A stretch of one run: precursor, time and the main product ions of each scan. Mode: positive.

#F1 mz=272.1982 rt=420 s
Major (> 33 %) | 272.1982; 184.0722; 159.0687
Moderate (8–33 %) | 175.0681; 185.0798; 186.0549; 172.0775; 270.1925; 200.0940; 160.0738; 199.1214
Minor (≤ 8 %) | 187.0508; 230.1509; 188.0808; 212.0705; 156.0830; 167.1667; 231.0608; 171.0669; 162.0638; 169.0676; 189.0731

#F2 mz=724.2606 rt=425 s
Major (> 33 %) | 683.2324
Moderate (8–33 %) | 685.2292; 684.2367; 667.1960; 686.2344
Minor (≤ 8 %) | 359.0457; 241.1924; 415.1119; 668.2027; 627.1752; 399.0765; 433.1140; 629.1620; 687.2070; 605.2949; 549.2155; 279.1094; 381.0588; 223.0442; 493.1472; 611.1290; 263.0882; 377.0583; 333.0347; 271.2079; 315.0401; 449.1150

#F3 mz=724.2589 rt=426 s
Major (> 33 %) | 683.2325; 685.2274
Moderate (8–33 %) | 684.2380; 686.2426
Minor (≤ 8 %) | 669.2055; 241.1986; 667.1956; 359.0507; 433.1151; 627.1660; 399.0802; 415.1094; 361.0515; 381.0735; 721.3480; 668.2095; 260.1605; 722.3555; 333.0332; 215.1452; 226.9566; 319.1524

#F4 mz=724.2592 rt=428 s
Major (> 33 %) | 683.2322; 685.2346
Moderate (8–33 %) | 684.2339; 667.2017; 668.2048
Minor (≤ 8 %) | 686.2358; 669.2095; 415.1102; 359.0497; 433.1153; 399.0800; 333.0255; 627.1664; 629.1819; 417.1041; 685.4339; 612.1508

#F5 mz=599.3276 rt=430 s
Major (> 33 %) | 599.3248
Moderate (8–33 %) | 260.1625
Minor (≤ 8 %) | 261.1692; 286.1744; 288.2016; 318.1587; 332.2271; 289.1222; 272.1987; 312.1903; 270.1938; 314.2119; 328.1963; 448.2234; 249.1017; 291.1198; 287.1962; 315.2095; 597.4710; 322.2191; 451.2513; 256.1324; 521.3039; 552.2377; 263.1472; 307.2259; 352.3671; 374.1347; 450.2364; 213.9218; 258.1518; 300.9127; 596.3514; 204.0628; 440.2032; 269.2412

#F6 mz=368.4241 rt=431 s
Major (> 33 %) | 368.4285; 324.3295
Minor (≤ 8 %) | 325.3364; 366.2979; 295.1029; 366.4148; 161.0917

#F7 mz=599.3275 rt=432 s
Major (> 33 %) | 599.3228
Moderate (8–33 %) | 260.1635
Minor (≤ 8 %) | 261.1666; 286.1845; 288.1948; 258.1453; 576.1412; 596.4107; 267.1424; 247.1532; 287.1895; 527.3438; 310.2153; 491.2580; 505.2621; 186.0840; 290.0976; 410.1612

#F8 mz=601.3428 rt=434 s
Major (> 33 %) | 601.3418
Moderate (8–33 %) | 599.3239
Minor (≤ 8 %) | 260.1653; 261.1676; 345.1304; 218.1097; 175.0608; 319.0922; 286.1835; 184.0730; 189.1580; 289.1876; 566.9852; 598.9368; 256.1736; 309.1120; 598.4920; 174.0604; 314.2036

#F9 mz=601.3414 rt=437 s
Major (> 33 %) | 601.3342; 599.3285
Moderate (8–33 %) | 286.1851; 288.2023; 462.2592; 123.1178; 165.0969; 373.2237; 552.3438; 484.3201; 326.1793; 598.4174; 313.0750; 312.3311; 322.8380; 551.3406

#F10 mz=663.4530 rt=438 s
Major (> 33 %) | 551.3271; 495.2671; 439.2018; 383.1411; 607.3898; 552.3312
Moderate (8–33 %) | 496.2666; 608.3898; 327.0776; 440.1968; 364.1772
Minor (≤ 8 %) | 553.3409; 609.4075; 567.4254; 365.1770; 328.0813; 429.3588; 497.2717; 346.1614; 607.2121; 311.2953; 384.1469; 447.3069; 363.1699; 513.2722; 578.9929; 525.4156; 638.0816

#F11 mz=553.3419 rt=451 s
Major (> 33 %) | 497.2771; 550.6282
Moderate (8–33 %) | 551.6340; 498.2805; 441.2089
Minor (≤ 8 %) | 298.3306; 527.9009; 260.1811; 209.0275; 299.3443; 368.3375; 539.3119; 493.3801; 513.4440; 442.2576; 550.4169; 288.2121; 551.4651; 500.2760; 542.2913; 498.0285; 499.2784

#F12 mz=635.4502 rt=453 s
Major (> 33 %) | 635.4434
Moderate (8–33 %) | 509.2964; 226.9462; 500.5004; 363.2429; 632.4016; 632.9453
Minor (≤ 8 %) | 341.2574; 633.4358; 122.0873; 633.4667; 391.1287; 471.0715; 631.5615

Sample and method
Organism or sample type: Pseudomonas aeruginosa
Instrument: microTOF LC
Preparation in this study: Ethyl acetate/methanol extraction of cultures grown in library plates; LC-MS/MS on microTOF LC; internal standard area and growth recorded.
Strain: PA14
Extract: ethyl acetate/methanol
Genotype: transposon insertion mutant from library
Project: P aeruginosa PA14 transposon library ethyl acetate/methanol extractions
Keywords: proteomics
